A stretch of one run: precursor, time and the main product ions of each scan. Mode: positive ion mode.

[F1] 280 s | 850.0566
68.011 <2890>,
79.051 <2196>,
236.967 <3525>,
250.238 <2658>,
262.167 <2369>,
288.011 <2832>,
299.933 <2600>,
301.217 <2312>,
500.157 <3064>,
533.448 <2369>,
676.000 <2600>,
696.006 <2600>,
716.757 <2428>,
729.118 <2312>,
774.179 <3005>,
789.950 <2773>,
807.997 <9999>,
809.013 <2717>

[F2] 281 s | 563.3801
154.972 <303>,
172.098 <263>,
215.131 <276>,
225.221 <296>,
323.221 <296>,
331.217 <283>,
334.911 <289>,
346.994 <309>,
361.713 <289>,
439.720 <322>,
447.265 <303>,
470.973 <289>,
487.332 <289>,
522.391 <276>,
526.694 <289>,
555.610 <368>,
561.277 <322>,
563.377 <9999>

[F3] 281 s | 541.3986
95.012 <3762>,
156.072 <3945>,
175.135 <5136>,
175.198 <4587>,
249.904 <5043>,
250.184 <4035>,
314.163 <4311>,
319.048 <3945>,
326.863 <4035>,
344.817 <4221>,
387.037 <4587>,
395.475 <9999>,
424.475 <6420>,
432.509 <6240>,
451.488 <4128>,
462.974 <3852>,
466.312 <5595>,
485.164 <4035>

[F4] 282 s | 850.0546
115.013 <2949>,
266.156 <3332>,
344.728 <4038>,
354.808 <2372>,
442.483 <2372>,
480.026 <2372>,
549.019 <3462>,
552.003 <2629>,
554.002 <2629>,
567.537 <2820>,
654.823 <2435>,
657.346 <2885>,
665.962 <3142>,
675.966 <3654>,
695.985 <3269>,
726.841 <2563>,
758.323 <2500>,
807.989 <9999>

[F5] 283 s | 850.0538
243.071 <1583>,
307.972 <1542>,
311.033 <1417>,
348.965 <2084>,
380.751 <1666>,
409.004 <1374>,
423.860 <1374>,
427.869 <1374>,
451.961 <1500>,
455.030 <1666>,
455.094 <1542>,
472.915 <1625>,
524.308 <1583>,
538.900 <2042>,
543.976 <1542>,
546.094 <1542>,
563.980 <1750>,
807.990 <9999>

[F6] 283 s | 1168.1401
247.130 <9999>,
248.123 <2529>,
251.131 <2529>,
265.133 <3012>,
265.141 <2048>,
603.738 <2832>,
702.970 <3193>,
722.732 <2108>,
738.196 <2108>,
822.621 <2229>,
851.469 <2169>,
880.093 <2289>,
921.848 <2710>,
926.568 <2229>,
943.945 <2832>,
945.615 <2048>,
1007.106 <2229>,
1148.546 <2469>

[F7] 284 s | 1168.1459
132.982 <2356>,
135.000 <2585>,
173.079 <2700>,
222.007 <2988>,
233.921 <2356>,
245.117 <2644>,
247.131 <9999>,
249.247 <2932>,
251.123 <2413>,
269.089 <3047>,
748.245 <2298>,
808.723 <2241>,
816.740 <2529>,
905.982 <2759>,
906.839 <2759>,
943.916 <2988>,
943.991 <6376>,
996.749 <2529>

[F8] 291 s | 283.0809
86.932 <2886>,
91.057 <3356>,
96.877 <3490>,
136.142 <3021>,
144.098 <3221>,
145.059 <3356>,
179.079 <3290>,
184.110 <2886>,
191.995 <4295>,
195.819 <2820>,
196.112 <9999>,
197.113 <4161>,
209.093 <2952>,
210.128 <9260>,
237.088 <4095>,
238.094 <2886>,
266.107 <2886>,
268.978 <3490>

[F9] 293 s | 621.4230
158.962 <6728>,
166.965 <7271>,
255.221 <9456>,
269.165 <9088>,
281.051 <9637>,
305.919 <6360>,
329.087 <9999>,
381.812 <7271>,
425.780 <8907>,
431.434 <6179>,
466.170 <6909>,
501.747 <6360>,
531.258 <6179>,
545.304 <6547>,
555.582 <9999>,
562.329 <8364>,
572.346 <7634>,
610.604 <7271>

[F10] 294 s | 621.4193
133.982 <1083>,
160.078 <1061>,
190.074 <1083>,
222.924 <880>,
343.244 <812>,
345.028 <880>,
388.824 <857>,
397.220 <880>,
470.157 <790>,
484.025 <1061>,
507.985 <1128>,
543.994 <812>,
553.201 <925>,
553.941 <1310>,
596.240 <835>,
607.230 <857>,
619.310 <1016>,
621.419 <9999>

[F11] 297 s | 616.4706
168.114 <5331>,
217.969 <7499>,
316.865 <5165>,
318.817 <7167>,
387.851 <5834>,
415.466 <7167>,
432.840 <5668>,
448.254 <6498>,
450.845 <6332>,
457.376 <5331>,
460.754 <7167>,
478.924 <6000>,
481.187 <9330>,
491.576 <7333>,
528.060 <6166>,
536.772 <9999>,
609.778 <5834>,
614.283 <7167>

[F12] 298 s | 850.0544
107.966 <1968>,
328.957 <2658>,
345.165 <2181>,
359.933 <2658>,
399.894 <2658>,
508.097 <1968>,
543.954 <2181>,
619.830 <2127>,
655.989 <1915>,
675.974 <1968>,
676.016 <2127>,
678.014 <2127>,
693.991 <2925>,
761.302 <2127>,
768.905 <2712>,
783.181 <2607>,
808.005 <9999>,
808.999 <3935>

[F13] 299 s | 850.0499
135.009 <2008>,
195.037 <1639>,
265.001 <1885>,
288.981 <1476>,
431.938 <2008>,
490.893 <1885>,
501.007 <1434>,
516.716 <1926>,
585.963 <1598>,
606.808 <1516>,
672.697 <1885>,
676.005 <2663>,
743.109 <1721>,
807.479 <1681>,
807.897 <1844>,
808.007 <9999>,
808.984 <2336>,
847.269 <1598>

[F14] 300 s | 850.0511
95.012 <1925>,
261.865 <1758>,
315.110 <2175>,
328.950 <2175>,
420.805 <1925>,
441.956 <1799>,
466.836 <2134>,
472.845 <1799>,
477.570 <1841>,
486.910 <2678>,
563.958 <2218>,
597.587 <1841>,
671.619 <1758>,
689.625 <1799>,
784.982 <1799>,
807.903 <2051>,
808.000 <9999>,
809.018 <3137>

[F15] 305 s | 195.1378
76.019 <2619>,
95.049 <3967>,
105.063 <2778>,
117.043 <3015>,
122.066 <3571>,
126.981 <5000>,
134.056 <2937>,
150.060 <3808>,
151.065 <9999>,
152.073 <3413>,
156.959 <3491>,
156.978 <1507>,
166.086 <3889>,
174.959 <3095>,
179.102 <7616>,
182.082 <3015>

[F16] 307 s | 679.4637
113.062 <3000>,
136.087 <1789>,
218.090 <1999>,
241.123 <1737>,
256.144 <1947>,
272.742 <1789>,
301.051 <1684>,
330.164 <1789>,
364.178 <1842>,
423.218 <2737>,
437.174 <2473>,
446.167 <2368>,
454.127 <3369>,
504.752 <1947>,
510.204 <2106>,
581.107 <1842>,
592.141 <1894>,
679.459 <9999>

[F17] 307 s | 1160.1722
140.065 <1601>,
162.962 <2064>,
163.829 <1601>,
199.904 <1352>,
226.945 <1388>,
237.196 <1743>,
239.160 <9999>,
240.164 <2491>,
241.163 <1388>,
242.079 <1601>,
456.322 <1601>,
701.820 <1637>,
710.812 <1459>,
753.071 <1459>,
859.024 <1743>,
893.589 <1423>,
943.640 <1780>,
943.992 <2206>

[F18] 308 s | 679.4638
289.170 <1957>,
292.854 <1870>,
317.198 <1957>,
327.226 <1695>,
328.080 <1478>,
360.884 <1478>,
378.958 <1870>,
385.234 <1826>,
406.922 <1739>,
413.885 <1739>,
479.525 <1434>,
499.983 <1522>,
548.986 <1391>,
565.297 <2043>,
597.908 <1434>,
622.742 <1565>,
626.428 <1609>,
679.458 <9999>

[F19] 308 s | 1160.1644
112.059 <2037>,
134.998 <1888>,
204.955 <2296>,
239.162 <9999>,
240.101 <1482>,
240.164 <6371>,
241.164 <1518>,
307.267 <1629>,
335.953 <1371>,
507.819 <1629>,
524.960 <1593>,
543.878 <1371>,
741.634 <1371>,
813.678 <1444>,
943.982 <2702>,
944.977 <3000>,
944.998 <3073>,
1115.148 <1593>

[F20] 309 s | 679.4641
238.048 <384>,
292.990 <333>,
307.854 <359>,
358.876 <325>,
399.421 <342>,
409.160 <342>,
432.844 <342>,
436.138 <333>,
471.933 <350>,
472.071 <402>,
479.172 <350>,
497.498 <333>,
498.884 <342>,
594.899 <359>,
623.159 <444>,
652.466 <384>,
659.869 <427>,
679.455 <9999>

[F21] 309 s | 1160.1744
145.960 <2073>,
153.899 <2176>,
219.972 <2695>,
237.119 <2590>,
239.118 <2486>,
239.165 <9999>,
240.174 <2331>,
241.070 <4353>,
241.135 <1865>,
242.149 <1916>,
425.185 <1969>,
728.043 <1814>,
874.716 <2020>,
940.755 <1969>,
943.985 <3366>,
991.353 <2073>,
1018.837 <2124>,
1062.131 <1969>

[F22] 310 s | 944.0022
132.986 <2162>,
135.005 <2541>,
192.094 <1999>,
270.145 <2270>,
309.147 <2810>,
378.846 <2217>,
395.469 <1946>,
410.237 <1946>,
449.389 <2541>,
498.498 <2162>,
502.006 <2863>,
510.793 <2324>,
519.021 <2324>,
519.243 <2486>,
640.877 <2217>,
664.674 <2433>,
808.571 <2162>,
943.992 <9999>

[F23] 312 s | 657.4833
115.077 <5205>,
117.087 <3571>,
117.104 <6327>,
157.121 <5815>,
175.035 <4489>,
343.023 <5205>,
345.013 <3774>,
386.845 <5410>,
398.924 <5410>,
400.922 <5205>,
425.965 <4184>,
437.190 <9999>,
438.199 <3164>,
439.904 <4592>,
513.446 <3774>,
533.807 <3366>,
567.462 <3061>,
588.606 <3061>

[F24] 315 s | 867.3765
135.005 <472>,
153.909 <399>,
219.190 <435>,
221.755 <535>,
269.936 <463>,
298.143 <390>,
336.837 <454>,
346.308 <445>,
387.930 <454>,
433.225 <408>,
437.180 <662>,
439.507 <481>,
453.166 <9999>,
454.170 <2859>,
455.165 <1760>,
456.170 <626>,
460.985 <417>,
780.382 <517>

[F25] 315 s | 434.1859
71.974 <6537>,
105.072 <6152>,
107.086 <5258>,
119.088 <9999>,
128.149 <4870>,
136.089 <6796>,
147.044 <8075>,
202.107 <6284>,
208.895 <4870>,
238.881 <6664>,
259.102 <4743>,
303.118 <8715>,
327.000 <5385>,
327.745 <4870>,
348.092 <5126>,
377.178 <5126>,
397.470 <6410>,
405.225 <4870>

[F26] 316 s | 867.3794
135.005 <1946>,
278.202 <1284>,
367.131 <1478>,
416.070 <1362>,
421.986 <1673>,
437.178 <1517>,
438.831 <1245>,
453.167 <9999>,
455.187 <2179>,
456.793 <1439>,
501.827 <1517>,
505.029 <1556>,
519.910 <1595>,
535.122 <1323>,
546.736 <1439>,
606.984 <1284>,
646.739 <1634>,
755.104 <1245>

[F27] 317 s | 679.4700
232.930 <5812>,
267.157 <5950>,
401.077 <6083>,
411.322 <4596>,
411.826 <5950>,
434.763 <4325>,
437.199 <9866>,
438.911 <6758>,
439.198 <4056>,
504.903 <4596>,
553.355 <5679>,
591.284 <4866>,
626.099 <4325>,
630.729 <4056>,
639.371 <4731>,
644.378 <4731>,
677.445 <9999>,
677.599 <4866>

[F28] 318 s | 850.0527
55.999 <1315>,
104.109 <1560>,
176.989 <1315>,
265.915 <1499>,
303.112 <1682>,
327.979 <1529>,
411.943 <1345>,
438.189 <1376>,
470.930 <1651>,
543.943 <1467>,
564.946 <1437>,
593.710 <1712>,
675.972 <1315>,
695.958 <1345>,
710.811 <1437>,
807.993 <9999>,
808.236 <1651>,
809.002 <3669>

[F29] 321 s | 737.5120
137.131 <7895>,
248.895 <6489>,
263.927 <8069>,
319.229 <9999>,
390.868 <9298>,
407.235 <7194>,
417.045 <6489>,
425.809 <7194>,
434.884 <6312>,
437.232 <6312>,
472.175 <8944>,
487.112 <5788>,
534.851 <8770>,
572.727 <5788>,
606.808 <8596>,
615.947 <7895>,
621.481 <9819>,
684.101 <6663>

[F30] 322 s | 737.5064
178.892 <2140>,
208.032 <2575>,
217.117 <2314>,
231.150 <1616>,
248.876 <1572>,
291.160 <1747>,
296.146 <2531>,
297.892 <1528>,
324.037 <2489>,
357.042 <2096>,
368.761 <1747>,
390.124 <1572>,
408.304 <1616>,
425.809 <1703>,
447.193 <1659>,
461.010 <1791>,
735.467 <1572>,
737.497 <9999>

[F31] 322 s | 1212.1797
132.989 <2085>,
156.991 <2180>,
158.846 <2085>,
289.153 <2464>,
291.157 <9999>,
292.165 <4787>,
293.167 <1896>,
295.154 <1896>,
301.227 <2369>,
307.152 <2132>,
629.729 <1896>,
749.552 <1943>,
779.765 <1754>,
835.273 <2464>,
896.809 <2228>,
944.018 <2085>,
944.458 <2180>,
970.433 <1896>

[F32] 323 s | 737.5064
233.735 <723>,
301.151 <689>,
307.012 <672>,
348.162 <790>,
412.711 <1008>,
447.214 <672>,
485.313 <756>,
516.422 <655>,
519.765 <840>,
539.750 <857>,
556.032 <823>,
562.428 <655>,
572.712 <823>,
592.494 <706>,
645.378 <756>,
651.262 <706>,
658.361 <740>,
737.500 <9999>

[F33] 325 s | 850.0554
107.968 <1775>,
109.862 <1535>,
112.070 <1809>,
160.083 <1570>,
196.064 <1330>,
212.129 <1467>,
222.966 <1570>,
245.784 <1706>,
404.064 <1365>,
437.193 <9999>,
438.191 <1877>,
474.856 <1706>,
551.751 <1467>,
574.753 <1365>,
694.001 <2423>,
695.980 <1365>,
697.030 <1535>,
807.996 <1946>

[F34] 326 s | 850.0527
156.002 <1863>,
224.983 <2254>,
247.939 <2108>,
303.116 <2059>,
317.933 <2108>,
381.843 <1765>,
407.882 <1960>,
437.195 <6713>,
484.086 <1960>,
564.398 <1814>,
611.918 <1911>,
672.692 <2254>,
675.962 <2549>,
676.975 <1960>,
720.112 <2108>,
722.122 <1814>,
807.995 <9999>,
808.967 <2942>

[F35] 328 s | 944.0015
269.096 <5356>,
276.174 <7675>,
292.929 <4820>,
324.872 <9999>,
334.907 <7858>,
338.797 <7858>,
365.968 <6247>,
407.894 <6070>,
437.187 <5177>,
455.926 <9462>,
460.796 <8571>,
479.076 <5713>,
551.835 <4820>,
610.264 <5177>,
635.296 <6784>,
812.026 <6961>,
820.733 <5000>,
861.323 <5177>

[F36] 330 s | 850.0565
203.045 <1063>,
273.334 <1207>,
369.996 <1293>,
400.193 <1350>,
416.334 <1149>,
431.954 <1207>,
437.153 <1322>,
437.197 <9999>,
438.203 <2069>,
439.221 <1092>,
444.965 <1207>,
511.098 <1350>,
584.975 <1178>,
627.738 <1379>,
677.951 <1235>,
723.079 <1092>,
807.995 <2873>,
809.008 <4453>

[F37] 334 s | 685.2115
173.084 <1027>,
180.950 <1116>,
203.153 <1227>,
241.123 <1295>,
298.034 <1384>,
342.091 <960>,
348.727 <1161>,
354.097 <9999>,
355.100 <2209>,
355.269 <1027>,
356.097 <3928>,
356.743 <982>,
357.089 <1094>,
372.114 <1428>,
386.473 <1094>,
394.836 <1027>,
422.231 <982>,
682.374 <960>

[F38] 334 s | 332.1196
54.026 <1880>,
95.048 <1844>,
99.016 <1737>,
123.045 <5424>,
124.053 <1595>,
125.059 <1772>,
137.098 <1737>,
141.017 <1809>,
144.028 <2375>,
154.019 <9999>,
156.020 <2624>,
156.077 <1701>,
196.006 <1772>,
203.051 <1737>,
213.078 <3227>,
214.093 <1950>,
231.043 <2978>,
276.053 <3901>

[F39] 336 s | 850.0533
226.951 <3161>,
275.190 <2942>,
432.939 <3161>,
446.297 <3015>,
471.967 <3308>,
483.070 <3308>,
569.758 <2868>,
573.046 <3823>,
580.004 <2793>,
689.040 <3381>,
692.681 <3161>,
724.691 <3088>,
724.755 <2793>,
808.000 <9999>,
809.019 <3823>,
809.074 <3235>,
812.792 <2942>,
843.322 <3308>

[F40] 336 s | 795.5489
216.915 <6908>,
225.915 <7453>,
226.064 <7635>,
339.230 <6908>,
366.776 <6908>,
447.757 <8724>,
467.189 <5816>,
470.870 <6726>,
475.775 <6364>,
490.813 <6726>,
534.101 <6547>,
538.807 <8545>,
563.840 <9999>,
581.500 <5999>,
601.027 <8001>,
608.977 <9089>,
674.086 <6181>,
717.811 <6908>

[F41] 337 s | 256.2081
105.975 <2944>,
114.044 <4658>,
117.958 <2876>,
130.067 <2602>,
153.051 <2602>,
156.080 <2807>,
167.052 <2944>,
171.105 <9999>,
171.133 <3357>,
172.114 <2807>,
182.071 <3425>,
184.115 <3288>,
185.117 <4245>,
186.859 <3972>,
197.981 <2739>,
199.072 <2534>,
253.159 <2807>,
256.211 <9315>

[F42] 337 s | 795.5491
316.030 <7655>,
319.887 <8297>,
398.284 <8081>,
405.177 <8297>,
415.953 <7871>,
432.877 <8508>,
483.981 <9146>,
490.262 <7871>,
510.028 <8935>,
529.108 <7444>,
529.759 <7233>,
550.541 <7233>,
593.755 <9572>,
599.048 <7871>,
613.134 <9356>,
650.206 <9999>,
673.637 <9146>,
742.068 <7444>

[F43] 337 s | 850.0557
169.046 <2047>,
200.980 <2632>,
228.895 <2632>,
236.926 <2397>,
301.127 <2866>,
308.958 <2339>,
338.969 <2632>,
471.116 <3100>,
507.568 <2106>,
519.511 <2514>,
613.948 <2514>,
675.984 <3567>,
693.987 <2106>,
735.338 <2221>,
807.807 <2280>,
807.993 <9999>,
809.008 <3918>,
824.403 <3100>

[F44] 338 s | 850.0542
123.942 <2008>,
135.014 <2301>,
202.108 <1841>,
212.904 <1966>,
252.744 <1966>,
383.864 <1841>,
394.777 <1422>,
395.928 <1758>,
417.419 <1422>,
437.191 <4978>,
544.013 <1506>,
560.787 <2008>,
675.991 <1548>,
676.993 <1506>,
807.996 <9999>,
809.007 <3388>,
809.448 <1548>,
810.020 <1548>

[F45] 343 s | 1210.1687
147.138 <1428>,
159.022 <1813>,
195.040 <2307>,
233.094 <2142>,
244.870 <2472>,
251.117 <1428>,
287.200 <2527>,
288.135 <1703>,
289.153 <9999>,
290.145 <1593>,
291.164 <1922>,
293.147 <1648>,
307.164 <2197>,
675.745 <1977>,
826.982 <1758>,
867.566 <1813>,
917.568 <1538>,
943.987 <1538>

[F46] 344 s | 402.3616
55.036 <978>,
110.977 <1406>,
123.048 <1437>,
156.072 <1131>,
173.042 <1345>,
211.987 <1284>,
240.104 <1406>,
249.074 <1345>,
283.150 <1284>,
283.261 <9999>,
284.226 <1621>,
284.268 <3762>,
295.205 <1774>,
303.175 <1193>,
317.198 <1315>,
321.127 <1070>,
341.830 <1223>,
369.158 <1131>

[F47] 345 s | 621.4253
184.067 <6999>,
218.916 <9402>,
225.045 <8601>,
281.134 <6602>,
300.988 <9802>,
307.250 <8601>,
321.930 <8404>,
328.094 <7399>,
329.159 <7399>,
369.973 <9999>,
376.803 <9802>,
382.119 <7399>,
395.152 <6401>,
401.241 <8003>,
434.095 <6401>,
541.235 <7202>,
582.489 <7800>,
619.617 <9802>

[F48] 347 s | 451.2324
114.053 <2663>,
145.050 <2282>,
165.981 <2391>,
173.050 <2663>,
175.164 <2174>,
217.059 <2391>,
234.731 <2391>,
247.128 <2610>,
266.163 <2282>,
268.192 <2663>,
315.927 <2336>,
348.846 <2119>,
358.254 <2336>,
359.249 <2553>,
366.856 <2336>,
371.790 <2119>,
375.052 <2391>,
451.230 <9999>

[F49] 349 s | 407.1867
95.087 <7970>,
98.060 <6087>,
109.954 <9999>,
123.088 <5651>,
142.925 <6523>,
169.041 <7538>,
214.915 <6812>,
249.945 <5798>,
267.011 <5798>,
270.191 <6234>,
273.104 <5651>,
277.171 <6666>,
282.183 <8549>,
318.856 <6377>,
328.080 <6812>,
334.252 <6812>,
340.823 <6523>,
367.051 <6234>

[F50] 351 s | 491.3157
100.967 <1681>,
149.003 <2008>,
223.079 <1639>,
235.177 <2090>,
236.173 <1639>,
248.243 <1844>,
250.014 <2295>,
257.151 <9999>,
258.157 <3606>,
259.054 <2213>,
259.121 <1681>,
272.151 <2376>,
273.953 <2008>,
306.232 <2008>,
337.118 <1803>,
364.242 <2049>,
365.116 <1763>,
386.821 <2131>

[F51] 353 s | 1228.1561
132.961 <666>,
172.030 <461>,
185.059 <525>,
200.814 <768>,
236.785 <525>,
307.145 <9999>,
308.146 <2010>,
309.158 <576>,
448.132 <474>,
486.186 <448>,
634.699 <589>,
674.133 <499>,
746.352 <474>,
848.765 <461>,
944.002 <1857>,
977.080 <474>,
985.003 <474>,
1061.645 <474>

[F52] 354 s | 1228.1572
104.890 <1366>,
216.265 <956>,
279.173 <1748>,
298.198 <1229>,
307.009 <1147>,
307.141 <9999>,
308.135 <2568>,
308.169 <1284>,
315.174 <984>,
325.159 <1147>,
357.001 <1557>,
460.921 <1229>,
730.403 <1120>,
808.395 <956>,
852.700 <1011>,
868.312 <1120>,
944.005 <1529>,
984.978 <1066>

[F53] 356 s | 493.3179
124.048 <4348>,
157.093 <4348>,
170.094 <4130>,
171.063 <4239>,
183.997 <5436>,
187.150 <6087>,
188.058 <4784>,
239.975 <3912>,
241.178 <3912>,
245.082 <3479>,
248.139 <5000>,
259.109 <9999>,
284.190 <3479>,
289.925 <4021>,
335.815 <5218>,
431.243 <4130>,
446.146 <4457>,
491.047 <5872>

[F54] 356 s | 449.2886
54.965 <1324>,
125.061 <1025>,
142.064 <1300>,
149.132 <950>,
239.155 <1200>,
261.259 <1374>,
275.292 <1225>,
349.058 <1050>,
365.154 <1125>,
366.235 <1025>,
386.258 <1050>,
387.107 <1200>,
387.148 <925>,
407.769 <1424>,
420.340 <950>,
447.184 <1050>,
447.299 <1050>,
449.287 <9999>

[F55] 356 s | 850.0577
210.769 <1659>,
227.935 <2402>,
291.140 <2358>,
324.249 <1703>,
359.019 <1616>,
399.898 <1659>,
403.177 <2402>,
407.195 <1659>,
434.930 <1921>,
442.010 <1616>,
451.957 <2226>,
524.932 <1747>,
597.806 <1791>,
675.995 <3537>,
693.983 <2140>,
807.996 <9999>,
809.005 <3012>,
812.934 <1616>

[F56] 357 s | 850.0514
107.972 <2597>,
188.077 <2317>,
247.099 <2259>,
261.057 <2090>,
299.929 <2033>,
320.881 <2203>,
327.922 <2429>,
367.142 <2259>,
386.133 <2429>,
433.490 <2090>,
523.975 <2147>,
543.925 <2090>,
543.962 <4689>,
676.013 <4123>,
676.983 <2373>,
808.002 <9999>,
809.008 <2259>,
809.046 <3276>

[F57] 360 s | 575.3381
69.935 <2925>,
149.022 <2573>,
155.091 <2573>,
173.037 <2925>,
237.168 <2749>,
257.091 <2690>,
261.179 <3449>,
277.186 <4502>,
292.677 <3567>,
299.161 <9999>,
301.149 <5966>,
317.178 <3042>,
321.134 <2632>,
339.032 <2807>,
393.864 <2749>,
433.026 <2866>,
454.075 <3274>,
573.325 <3801>

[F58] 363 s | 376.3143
68.904 <2140>,
102.094 <3144>,
116.051 <1965>,
122.103 <2314>,
123.114 <4716>,
127.072 <1833>,
129.111 <2663>,
140.142 <2052>,
173.081 <2009>,
184.169 <2314>,
203.119 <1921>,
292.194 <2226>,
311.295 <9999>,
312.302 <3537>,
313.205 <2270>,
357.708 <2925>,
368.239 <2052>,
368.362 <2839>

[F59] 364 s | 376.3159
67.934 <3017>,
95.087 <6742>,
102.091 <8817>,
123.117 <4792>,
148.122 <2900>,
149.020 <2780>,
186.027 <2485>,
186.062 <2367>,
188.101 <3313>,
190.863 <2959>,
202.109 <4675>,
251.142 <2900>,
281.101 <2602>,
281.194 <2367>,
311.292 <6274>,
312.295 <6035>,
368.287 <2544>,
368.347 <9999>

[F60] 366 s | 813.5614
132.986 <7577>,
199.094 <5605>,
285.187 <6967>,
354.905 <5605>,
494.316 <5302>,
496.327 <7729>,
500.793 <5605>,
534.966 <5454>,
535.721 <5756>,
547.281 <5756>,
548.432 <5756>,
578.318 <5151>,
600.973 <9999>,
602.995 <5756>,
683.742 <5605>,
694.599 <5908>,
756.056 <6210>,
813.564 <5302>

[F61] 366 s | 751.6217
128.105 <6564>,
278.890 <5937>,
291.238 <5466>,
302.209 <5466>,
311.303 <5466>,
331.130 <5466>,
335.115 <6248>,
336.125 <6875>,
368.344 <6404>,
368.379 <9999>,
391.344 <7342>,
441.291 <5782>,
450.765 <6875>,
554.686 <7657>,
568.282 <5937>,
569.435 <5466>,
708.007 <6404>,
709.035 <5626>

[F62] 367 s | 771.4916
109.062 <1150>,
136.070 <1260>,
192.944 <1260>,
242.159 <1150>,
295.787 <1424>,
364.949 <1205>,
367.348 <1178>,
372.174 <1069>,
402.254 <1424>,
405.750 <1452>,
438.961 <1041>,
479.860 <1343>,
620.405 <1069>,
685.384 <1506>,
686.364 <1561>,
716.538 <1123>,
763.978 <1424>,
771.490 <9999>

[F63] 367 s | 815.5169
199.091 <1119>,
202.124 <1986>,
220.935 <1913>,
226.948 <1660>,
275.982 <1481>,
317.134 <1697>,
335.126 <1841>,
371.901 <1553>,
385.183 <1733>,
493.246 <1481>,
538.881 <1625>,
565.467 <1986>,
601.905 <1588>,
722.774 <1191>,
733.343 <1372>,
808.050 <1191>,
813.950 <1481>,
815.506 <9999>

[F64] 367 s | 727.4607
115.141 <958>,
163.147 <1028>,
172.069 <1005>,
186.070 <1426>,
199.089 <1028>,
229.110 <1378>,
261.111 <958>,
303.147 <1121>,
332.914 <1098>,
361.200 <1308>,
413.088 <934>,
446.267 <1052>,
479.247 <1426>,
502.969 <958>,
598.916 <1612>,
642.353 <1005>,
678.148 <1191>,
727.463 <9999>

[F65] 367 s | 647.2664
70.985 <1887>,
135.000 <1727>,
301.134 <1727>,
310.832 <1887>,
325.249 <1887>,
332.671 <1526>,
333.114 <1566>,
335.122 <9999>,
336.120 <3093>,
337.099 <1767>,
367.169 <1887>,
369.262 <1445>,
370.257 <1566>,
387.268 <2248>,
464.276 <1526>,
469.200 <2048>,
492.282 <1405>,
567.286 <1405>

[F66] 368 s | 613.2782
78.091 <1802>,
91.051 <1847>,
174.803 <1847>,
205.109 <1756>,
208.098 <2297>,
222.918 <1847>,
260.938 <1756>,
279.049 <1892>,
301.149 <4638>,
302.143 <1711>,
316.872 <2207>,
333.226 <2027>,
335.127 <9999>,
336.133 <3513>,
337.123 <1711>,
424.996 <1756>,
478.309 <1666>,
545.694 <1982>

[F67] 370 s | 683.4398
156.072 <405>,
185.082 <460>,
192.770 <405>,
271.149 <837>,
282.956 <442>,
291.238 <451>,
331.180 <506>,
348.181 <423>,
407.842 <423>,
409.157 <451>,
419.215 <671>,
426.105 <432>,
557.312 <478>,
576.921 <442>,
597.342 <626>,
598.366 <589>,
680.459 <616>,
683.433 <9999>

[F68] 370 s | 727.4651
133.991 <1128>,
214.102 <1149>,
215.084 <766>,
273.160 <1128>,
296.918 <936>,
301.134 <872>,
318.163 <1021>,
388.142 <787>,
409.197 <809>,
430.747 <851>,
441.989 <936>,
443.002 <893>,
601.310 <872>,
605.941 <809>,
639.300 <893>,
642.369 <915>,
709.131 <830>,
727.459 <9999>

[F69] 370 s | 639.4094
80.913 <762>,
88.121 <640>,
155.074 <653>,
199.091 <640>,
215.090 <599>,
253.073 <694>,
279.073 <640>,
284.122 <626>,
287.144 <735>,
316.086 <599>,
316.189 <653>,
353.153 <666>,
361.208 <707>,
363.726 <694>,
390.844 <640>,
513.267 <626>,
553.289 <1238>,
639.408 <9999>

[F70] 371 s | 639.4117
55.912 <420>,
102.092 <361>,
192.933 <383>,
217.050 <361>,
219.087 <471>,
253.070 <376>,
273.112 <523>,
275.117 <442>,
352.043 <361>,
353.976 <376>,
390.466 <353>,
391.197 <361>,
410.229 <427>,
553.300 <420>,
554.297 <582>,
567.296 <545>,
612.622 <464>,
639.407 <9999>

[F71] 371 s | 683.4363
107.966 <1080>,
119.087 <1127>,
123.115 <1011>,
215.084 <1379>,
283.260 <1103>,
340.316 <1540>,
349.162 <1103>,
353.179 <1196>,
405.161 <1402>,
406.188 <1034>,
421.986 <1058>,
455.242 <1058>,
484.401 <1080>,
519.702 <1080>,
548.879 <1149>,
597.321 <1448>,
681.247 <1034>,
683.432 <9999>

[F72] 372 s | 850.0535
245.001 <1323>,
246.931 <1446>,
248.920 <2461>,
284.022 <1415>,
365.169 <1354>,
371.104 <1323>,
381.131 <1384>,
449.971 <1723>,
491.921 <1354>,
525.110 <1354>,
608.182 <1477>,
620.083 <1538>,
636.330 <1323>,
675.983 <2185>,
711.215 <1354>,
807.992 <9999>,
809.003 <3755>,
810.011 <1354>

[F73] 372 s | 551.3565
112.046 <867>,
115.959 <792>,
117.963 <1141>,
133.966 <715>,
177.164 <715>,
216.081 <776>,
247.929 <715>,
278.023 <746>,
289.065 <685>,
298.858 <837>,
312.287 <731>,
352.921 <685>,
368.451 <898>,
391.927 <700>,
442.496 <822>,
453.961 <731>,
496.411 <776>,
551.352 <9999>

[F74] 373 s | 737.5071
113.041 <1691>,
128.104 <1433>,
130.063 <1346>,
158.965 <1089>,
186.095 <1117>,
311.876 <1261>,
344.148 <1089>,
345.224 <1203>,
353.089 <1232>,
393.201 <1089>,
397.133 <1261>,
409.850 <1060>,
441.763 <1232>,
490.835 <1117>,
550.774 <1089>,
624.303 <1117>,
673.327 <1261>,
737.500 <9999>

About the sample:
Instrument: maXis
Dose: 10 µM
Run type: standard
Extract: methanol
Study: NIH Pharmacologically Active Library
